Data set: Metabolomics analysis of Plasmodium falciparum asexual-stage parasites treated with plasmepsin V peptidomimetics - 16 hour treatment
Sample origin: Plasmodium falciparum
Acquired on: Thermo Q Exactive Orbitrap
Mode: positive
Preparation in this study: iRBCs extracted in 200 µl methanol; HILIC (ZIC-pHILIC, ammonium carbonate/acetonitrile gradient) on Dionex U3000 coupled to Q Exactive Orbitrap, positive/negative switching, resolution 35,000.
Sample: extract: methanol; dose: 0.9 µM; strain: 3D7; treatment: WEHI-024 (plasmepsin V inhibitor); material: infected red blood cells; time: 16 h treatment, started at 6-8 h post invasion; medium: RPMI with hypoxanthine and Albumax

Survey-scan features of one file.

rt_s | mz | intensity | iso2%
669 | 749.363 | 5.6e4 | -
669 | 844.335 | 4.3e4 | -
669 | 340.718 | 4.1e4 | -
670 | 104.053 | 2.9e5 | -
670 | 707.372 | 6.0e4 | -
670 | 339.978 | 4.8e4 | -
670 | 623.390 | 4.7e4 | -
671 | 405.950 | 5.7e4 | -
671 | 613.931 | 4.6e4 | -
671 | 160.181 | 4.2e4 | -
671 | 150.038 | 4.1e4 | -
671 | 150.075 | 3.6e4 | -
671 | 102.128 | 3.3e4 | -
672 | 162.112 | 2.1e5 | -
672 | 138.055 | 1.4e5 | -
672 | 150.071 | 7.2e4 | -
672 | 194.022 | 6.4e4 | -
672 | 134.035 | 6.1e4 | -
672 | 665.382 | 6.1e4 | -
672 | 234.014 | 5.7e4 | -
672 | 102.055 | 5.3e4 | -
673 | 100.112 | 7.7e4 | -
673 | 186.124 | 6.8e4 | -
674 | 127.072 | 1.2e5 | -
674 | 189.074 | 8.8e4 | -
674 | 212.135 | 8.7e4 | -
674 | 150.081 | 4.1e4 | -
674 | 249.205 | 3.9e4 | -
674 | 152.062 | 3.4e4 | -
675 | 212.128 | 7.8e4 | -
675 | 212.056 | 5.3e4 | -
675 | 446.394 | 4.7e4 | -
675 | 265.180 | 4.3e4 | -
676 | 285.241 | 5.7e4 | -
676 | 213.123 | 4.3e4 | -
676 | 365.205 | 3.4e4 | -
677 | 186.112 | 2.0e5 | -
677 | 173.081 | 7.4e4 | -
677 | 284.222 | 5.8e4 | -
677 | 332.257 | 4.0e4 | -
